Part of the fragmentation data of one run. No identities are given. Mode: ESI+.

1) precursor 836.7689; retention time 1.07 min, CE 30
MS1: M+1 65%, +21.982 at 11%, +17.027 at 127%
67.0545:61 69.0701:69 71.0857:71 81.0699:53 82.9290:39 83.0853:74 85.1013:44 92.0064:55 92.0128:100 95.0854:94 97.1012:75 109.1015:50 114.0599:54 184.0742:70 337.8155:43 549.4869:71 556.5349:60 563.4971:49 720.6121:57

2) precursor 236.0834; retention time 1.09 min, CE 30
58.3508:5 61.7396:6 70.9080:5 71.4672:6 90.4522:6 108.8018:6 184.3526:6 185.2478:6 192.3588:7 236.0831:100

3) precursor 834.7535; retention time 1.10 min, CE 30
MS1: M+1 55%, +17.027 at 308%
83.0855:29 92.0108:100 95.0854:29 184.0737:91 237.2076:28 367.3569:27 482.8932:32 563.4987:74 625.7336:30 770.3657:29 831.6403:32

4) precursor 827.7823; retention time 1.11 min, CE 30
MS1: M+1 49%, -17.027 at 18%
92.0111:17 131.0356:17 203.2592:21 252.1302:19 255.7688:19 547.4707:36 549.4866:22 556.5273:100 571.4660:36

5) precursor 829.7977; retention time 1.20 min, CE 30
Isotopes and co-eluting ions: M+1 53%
61.9969:23 68.0699:28 92.0118:100 93.1090:26 337.1504:27 349.3742:27 480.7806:33 556.5341:48 596.8171:32 753.1589:34

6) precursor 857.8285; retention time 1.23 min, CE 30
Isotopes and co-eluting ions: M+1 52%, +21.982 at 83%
64.0162:21 92.0084:100 205.8286:27 205.9328:31 229.0398:25 249.9915:28 334.8557:25 558.5453:32 584.5529:47

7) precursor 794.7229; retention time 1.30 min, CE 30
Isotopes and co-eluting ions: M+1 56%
92.0073:55 92.0121:56 95.0849:44 184.0737:100 237.0217:30 521.4543:83 523.4695:59 549.4820:72

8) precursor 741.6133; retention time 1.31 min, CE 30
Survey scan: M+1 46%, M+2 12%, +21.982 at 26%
92.0115:28 170.9493:8 184.0735:100 300.2362:8 312.9880:9 442.6664:9 457.8463:9 588.0645:11 622.8013:10

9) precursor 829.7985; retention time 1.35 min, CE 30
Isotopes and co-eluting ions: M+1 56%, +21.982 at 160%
92.0103:100 125.0030:38 148.9376:33 272.1310:45 273.0519:40 397.6875:44 430.9504:44 524.1970:45 726.0956:43

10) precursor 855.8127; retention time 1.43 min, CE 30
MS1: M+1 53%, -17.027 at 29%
156.1400:97 231.8832:93 243.1391:90 363.3576:88 455.1243:91 491.3240:87 634.6589:93 787.3680:100

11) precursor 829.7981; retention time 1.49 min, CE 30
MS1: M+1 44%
58.8852:73 59.3366:61 68.9440:65 70.4302:66 137.6366:69 197.7037:85 625.0481:100 697.8016:91

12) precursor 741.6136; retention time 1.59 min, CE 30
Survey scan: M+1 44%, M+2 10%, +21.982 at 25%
69.1027:5 86.0965:7 88.9522:7 92.0117:9 123.8918:6 124.9999:6 171.8687:6 184.0731:100 295.9850:7 593.1718:7 601.3928:7

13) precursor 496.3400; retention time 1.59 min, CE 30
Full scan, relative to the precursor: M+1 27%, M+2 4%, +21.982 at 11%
89.0030:62 124.9442:60 143.9798:62 184.0738:100

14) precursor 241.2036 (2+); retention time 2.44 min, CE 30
50.2830:2 57.0701:2 58.0652:100 64.8335:2 80.5368:2 81.0697:17 84.0806:4 90.1861:3 95.0857:2 102.1276:12 115.7387:2 123.1165:34 138.4783:2 140.1430:9 201.5618:2 241.2030:32 328.6106:2 342.2630:66 343.2661:8 358.2488:3 425.7568:3 464.3690:3

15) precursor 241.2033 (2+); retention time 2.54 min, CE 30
57.0699:4 58.0652:100 59.0686:2 67.0542:2 69.5895:2 69.7585:2 73.8348:2 81.0697:16 84.0807:4 84.8548:2 92.0124:2 102.1275:19 115.2286:2 116.0910:2 123.1164:30 124.1200:2 140.1431:10 241.2028:34 280.1786:2 342.2630:64 343.2661:8

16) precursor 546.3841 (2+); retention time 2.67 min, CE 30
87.0441:14 89.0594:100 92.0079:10 92.0129:5 101.0595:15 103.0751:47 117.0910:7 129.0901:6 131.0700:6 133.0857:60 145.0854:5 147.1009:48 161.1168:7 177.1127:15 191.1276:13 205.1429:7 207.3102:5 296.6585:5 299.5104:5 418.0993:5 587.8643:6

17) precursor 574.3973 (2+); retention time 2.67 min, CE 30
80.4658:4 85.0645:4 87.0439:60 89.0595:100 92.0091:5 101.0593:22 103.0749:25 109.0750:6 129.0907:8 131.0706:8 133.0858:66 147.1011:24 153.1023:5 177.1125:21 181.1104:4 191.1271:14 214.7961:6 355.5140:6 514.7365:5 1018.1042:6

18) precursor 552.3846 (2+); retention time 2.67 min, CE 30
87.0436:29 87.0620:7 89.0596:100 92.0099:8 101.0595:17 103.0750:30 133.0858:66 138.3975:7 139.9481:6 147.1017:18 173.0510:7 177.1119:20 191.1275:14 207.3355:6 218.9082:7 268.8873:7 342.5083:6 345.7093:7 411.4187:7 459.2051:6 471.7597:7 567.3078:7

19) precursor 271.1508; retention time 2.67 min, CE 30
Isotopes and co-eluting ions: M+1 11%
92.0105:1 165.0876:100 195.0985:16 241.1398:2

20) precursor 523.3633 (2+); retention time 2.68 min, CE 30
77.6404:10 87.0439:31 89.0594:100 90.3874:9 92.0101:30 101.0594:22 103.0753:26 120.8717:10 133.0860:64 147.1016:26 162.7884:12 174.0148:11 177.1112:25 218.8501:10 230.6952:9 265.6191:13 337.2228:12 340.1118:10 411.8653:12

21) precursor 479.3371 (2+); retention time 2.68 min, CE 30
73.0284:10 87.0440:21 88.1119:34 89.0595:100 101.0593:21 103.0752:28 104.6261:8 110.0360:8 122.5827:8 133.0857:74 147.1010:32 175.1217:9 177.1111:10 191.1271:12 215.5145:9 240.7896:8 676.3501:10

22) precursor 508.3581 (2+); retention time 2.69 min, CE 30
72.5398:7 73.0281:12 87.0439:20 89.0595:100 92.0080:21 92.0128:11 92.2083:7 101.0594:11 101.0956:9 103.0752:26 118.1761:8 120.4422:7 121.0613:7 133.0860:55 147.1008:24 158.2040:8 177.1111:19 191.1274:9 235.1541:10 298.9525:8 535.5036:8 956.2242:12

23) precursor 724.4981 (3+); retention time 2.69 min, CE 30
161.3585:33 161.4723:39 172.7310:37 172.9773:39 177.1116:100 190.1517:48 191.1260:63 404.1401:56 481.6375:74 1362.2664:77

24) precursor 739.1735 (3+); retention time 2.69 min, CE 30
177.1111:84 235.1521:65 262.8949:59 348.7131:60 361.2898:58 565.0502:75 707.2106:70 754.7905:73 2022.5347:100

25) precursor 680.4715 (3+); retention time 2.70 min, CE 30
145.1225:52 145.2326:21 147.1010:72 153.1016:24 153.5974:23 177.1112:100 189.1482:31 191.1275:54 205.1444:31 223.1519:33 302.6484:32 368.2394:38 564.9353:42 609.3162:41 701.8887:41 795.7238:47 1089.6323:45

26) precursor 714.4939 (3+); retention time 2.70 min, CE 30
147.1008:100 153.4248:31 174.1564:39 177.1118:99 189.1477:50 191.1273:89 198.4131:38 205.1418:45 215.9732:40 241.8578:38 321.5263:46 335.3091:46 442.7168:46 674.9507:53 832.1477:56 1709.7030:61

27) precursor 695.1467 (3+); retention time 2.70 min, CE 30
144.4604:24 145.1218:52 147.1009:73 168.0733:23 177.1111:100 191.1264:63 194.2702:27 205.1416:36 273.5413:35 352.2190:36 353.0256:34 491.8093:43 815.4669:43 870.1797:41 947.0162:45 2065.9119:58

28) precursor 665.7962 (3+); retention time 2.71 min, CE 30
138.9618:25 139.6207:25 145.1213:91 145.1319:29 147.1010:100 159.1369:37 159.9747:27 177.1119:81 189.1483:55 191.1274:83 197.7241:31 203.1636:38 212.9626:32 314.0879:45 422.8252:46 449.0583:43 453.8864:41 486.0488:42 1730.6803:56

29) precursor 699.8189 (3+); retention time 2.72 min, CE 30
145.1220:48 147.1008:62 154.9763:24 159.1368:31 177.1110:100 187.9266:27 191.1273:56 203.1624:30 215.6495:28 223.6754:26 235.1523:28 299.5090:31 320.5152:30 356.4037:30 384.2686:40 507.4842:34 1099.2218:44 1126.8110:50 1700.9343:54

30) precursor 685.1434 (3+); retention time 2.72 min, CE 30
145.1220:61 147.1004:60 152.3098:29 159.1367:62 177.1112:100 189.1479:68 191.1264:75 203.1635:41 243.9875:33 248.2461:42 418.8222:38 553.6636:56 852.9299:45 1731.5977:57 1968.2531:58 2009.3770:66

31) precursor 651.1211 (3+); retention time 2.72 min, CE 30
145.1212:51 145.7819:19 147.1003:68 159.1378:23 177.1109:100 189.1473:27 191.1272:61 221.1385:29 402.0248:32 424.1452:33 485.2378:36 495.1070:32 635.4340:32 665.1954:30

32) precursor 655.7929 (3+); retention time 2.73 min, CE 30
140.7537:23 145.1218:96 147.1008:86 151.0063:25 159.1360:37 175.0945:27 177.1110:100 189.1480:40 191.1263:86 194.0485:29 203.1623:32 209.9994:29 439.9237:37 650.7115:48 670.8286:39

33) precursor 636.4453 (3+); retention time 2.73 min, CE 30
133.0856:100 145.1222:43 147.1015:47 159.1376:15 168.5296:13 177.1122:38 189.1493:20 191.1275:36 194.1306:13 234.1500:15 235.1538:16 378.7954:16 416.1233:18 854.8943:23 1089.7766:22 1347.4608:29 1444.7673:26

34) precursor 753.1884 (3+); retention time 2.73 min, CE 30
159.1367:46 177.1116:100 182.0817:37 189.1484:38 191.1274:55 205.1429:46 285.3970:42 444.1778:49 1356.6562:75

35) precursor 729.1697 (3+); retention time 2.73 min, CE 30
177.1120:72 191.1272:93 222.3534:65 894.7579:82 1036.9841:90 1108.4791:83 1196.1046:86 1658.4984:100

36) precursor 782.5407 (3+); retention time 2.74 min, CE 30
169.3838:58 177.1112:92 191.1262:49 214.1819:51 356.5377:52 385.9707:58 557.9399:71 581.8257:69 1287.6252:100 1604.3578:87

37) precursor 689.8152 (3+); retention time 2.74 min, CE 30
145.1213:91 147.1009:83 159.1369:46 161.8017:27 177.1112:100 189.7380:33 191.1270:45 203.1647:46 205.1428:44 207.4655:37 218.3767:31 264.3564:36 272.8477:37 279.1826:38 525.8579:38 554.3943:40 767.0031:46 1376.9667:50

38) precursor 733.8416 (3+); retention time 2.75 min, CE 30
161.1171:47 177.1111:62 178.4202:42 184.0732:100 189.1114:47 189.1486:48 203.1648:47 231.9146:58 272.5207:52 273.8652:56 343.0072:56 411.4132:51 612.8988:68 859.8701:71 906.0537:72 1325.5408:74 1721.5416:91 1940.9049:87 2039.8965:88

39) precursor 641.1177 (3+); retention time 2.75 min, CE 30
133.0858:100 133.1740:13 145.1218:47 147.1008:27 159.1371:35 176.7006:15 177.1120:46 189.1123:16 189.1480:25 191.1273:30 207.1822:16 285.4199:17 327.3373:17 707.1741:23

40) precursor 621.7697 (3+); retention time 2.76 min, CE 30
129.0897:17 131.1061:20 133.0847:100 133.0919:13 145.1217:42 147.1009:39 161.1181:16 170.4017:17 177.1111:38 179.8230:18 463.6666:31 624.3474:30 723.7631:33 1086.6990:33

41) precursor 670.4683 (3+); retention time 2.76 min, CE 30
145.1217:100 147.1010:73 155.4650:36 173.4146:42 177.1109:66 191.1259:52 203.3820:41 483.4329:59 556.2730:59 667.4865:59 747.4083:60 1050.4945:71 1086.6344:97 1930.0955:84

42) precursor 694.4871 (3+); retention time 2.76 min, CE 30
145.1217:74 147.1009:71 159.1360:49 177.1117:100 189.1489:37 274.9989:43 430.4157:46 513.8873:47 1705.8313:57

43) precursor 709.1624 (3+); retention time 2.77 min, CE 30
147.0999:76 164.2919:48 179.4670:49 189.1482:86 191.1271:100 192.0135:52 203.1645:60 485.1912:80 508.7030:79 1271.1594:88 1520.6904:100 2020.4899:96

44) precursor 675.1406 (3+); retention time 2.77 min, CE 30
145.1218:80 147.1004:76 159.1366:41 161.5351:21 177.1111:89 191.1270:100 193.8241:25 195.1227:24 205.1431:26 243.3095:27 276.8988:33 308.1271:34 508.5164:37 510.1606:37 518.9072:34 533.8225:44 718.7315:38 909.5154:38 955.1014:45 1349.4261:44 1363.3567:44 1687.9146:45

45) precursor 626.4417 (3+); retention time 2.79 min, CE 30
133.0851:100 145.1213:27 146.1245:21 147.7248:19 177.1111:30 191.1271:26 203.1632:29 206.9189:20 213.2818:22 215.1404:23 218.2903:21 226.4440:25 304.9182:28 464.3144:31 936.5580:36

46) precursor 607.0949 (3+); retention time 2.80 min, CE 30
129.0160:28 133.0853:100 145.1219:41 147.1010:51 154.8740:35 159.1375:51 177.1119:56 191.1274:65 217.1059:40 219.4347:40 233.0598:37 286.4967:45 478.2866:70

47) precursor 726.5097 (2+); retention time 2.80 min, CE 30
103.0753:48 104.5935:48 117.0904:57 133.0858:100 145.1226:58 153.0188:52 161.3783:51 177.1125:54 200.1277:49 235.8503:68 243.0165:53 290.6721:51 365.3754:51 439.6984:54 739.4801:66 1068.7285:60 1270.4707:92 1382.5948:63 1394.0603:79

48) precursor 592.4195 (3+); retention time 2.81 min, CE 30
133.0853:100 145.1218:29 147.1008:45 159.1378:31 160.2613:32 170.2884:30 173.1126:33 177.1110:34 180.2528:33 325.2301:38 354.9779:40 367.2556:47 406.1972:46 666.7286:45 794.1379:63 1393.0081:56

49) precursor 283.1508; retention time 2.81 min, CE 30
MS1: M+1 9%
69.0446:1 177.0883:100 207.0985:9 253.1416:1

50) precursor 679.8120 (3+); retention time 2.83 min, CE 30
141.4062:40 147.1008:100 158.4164:44 159.1366:83 177.1112:60 191.1260:54 194.6653:53 214.9844:49 221.3522:54 233.4230:59 248.8778:54 256.2854:58 257.9552:49 354.6676:81 564.4458:71 648.8657:77 676.4250:81 715.1427:77 1125.6136:79 1439.9133:82 1874.0133:98

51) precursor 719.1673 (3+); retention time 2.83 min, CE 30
148.3353:52 177.1112:91 247.2795:57 393.0728:69 697.0465:82 1437.6915:95 1860.3793:100

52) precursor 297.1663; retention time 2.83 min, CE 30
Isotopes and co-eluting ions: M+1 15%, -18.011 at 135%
55.0965:3 55.1995:3 60.1367:3 60.3013:3 64.9889:4 73.4108:3 92.2318:3 92.4716:4 133.4497:4 177.0883:100 193.1191:4

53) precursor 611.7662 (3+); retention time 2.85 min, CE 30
128.6283:18 129.0907:21 133.0852:100 145.1221:43 147.1016:22 159.1380:21 160.7102:26 166.2228:20 169.6836:23 191.1281:39 447.1935:38 684.1913:40 815.3485:40 931.4875:45 944.4818:38 992.1718:47 1058.0092:35 1296.7086:47

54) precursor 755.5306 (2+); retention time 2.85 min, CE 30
113.9709:51 124.6523:58 131.1063:60 133.0852:77 145.1220:100 147.1010:72 225.4852:58 286.1658:73 459.4120:59 625.0622:67 695.2118:67 750.4209:64 1011.5983:68 1037.6014:70 1070.7998:66 1081.8727:61

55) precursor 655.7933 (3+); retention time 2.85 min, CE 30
138.2777:58 145.1218:67 177.1111:100 203.1625:76 214.9963:66 245.2581:77 303.8096:77 329.3801:79 357.5158:74

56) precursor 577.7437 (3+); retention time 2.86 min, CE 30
120.9743:23 133.0852:100 147.1009:43 159.1366:33 167.2357:28 174.9303:28 226.9761:31 280.2771:35 411.1525:38 438.3626:43 542.8521:46 1264.9921:49 1372.1420:52

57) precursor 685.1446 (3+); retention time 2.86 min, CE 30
147.1009:89 152.4081:47 166.2208:50 173.3310:49 189.1468:56 204.3255:53 217.0068:61 296.4708:68 310.6942:82 375.6398:78 387.3203:77 556.7786:71 564.2588:82 688.2905:91 742.3579:87 975.5782:100 1246.6780:95

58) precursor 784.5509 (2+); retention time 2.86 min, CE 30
133.0851:100 145.1218:49 151.7304:47 163.0040:44 213.2797:53 337.1433:61 352.9194:60 400.1060:58 400.1603:66

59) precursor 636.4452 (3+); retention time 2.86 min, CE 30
133.0851:100 133.1624:18 143.8717:17 145.1220:23 147.1009:24 152.6398:19 159.1371:34 177.1113:31 186.8563:23 192.0869:21 271.4129:29 277.0277:29 302.4968:30 320.5163:27 1092.8572:36 1195.8870:41 1717.0663:43

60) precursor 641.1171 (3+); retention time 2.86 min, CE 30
133.0854:100 153.8895:32 228.2616:41 315.6852:47 394.3690:51 674.2496:54 684.9352:53 756.9567:55 904.8766:69 1304.1628:68 1750.0294:69

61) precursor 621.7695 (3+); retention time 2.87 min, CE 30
133.0853:100 133.5880:35 147.1008:59 177.1110:64 191.1274:76 289.1322:57 467.9527:62 490.4174:59 499.5235:60 579.4454:64 626.8920:69 1624.7083:87

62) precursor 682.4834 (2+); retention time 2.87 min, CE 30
101.0956:34 103.0749:85 105.2370:32 117.0905:39 133.0859:100 145.1221:38 147.1018:49 159.1377:57 177.1123:44 191.1271:37 205.1413:36 299.1435:32 650.6163:32 842.7430:51 862.0270:40

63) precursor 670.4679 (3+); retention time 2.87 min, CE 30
145.1211:63 147.1017:61 177.1119:77 191.1265:82 203.1637:81 228.3947:60 259.3373:62 260.6723:80 301.4634:75 366.3108:63 390.6490:77 460.9183:71 709.9666:90 1015.0075:100 1089.6079:97

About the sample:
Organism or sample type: Mus musculus
Acquired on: Thermo Q Exactive Orbitrap
Run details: time: 96 h; material: differentiated adipocytes (cultured cells); genotype: wild type; strain: 3T3-L1; treatment: branched-chain fatty acid mix (iso-FA 16:0, iso-FA 17:0, anteiso-FA 17:0); dose: 100 uM
Data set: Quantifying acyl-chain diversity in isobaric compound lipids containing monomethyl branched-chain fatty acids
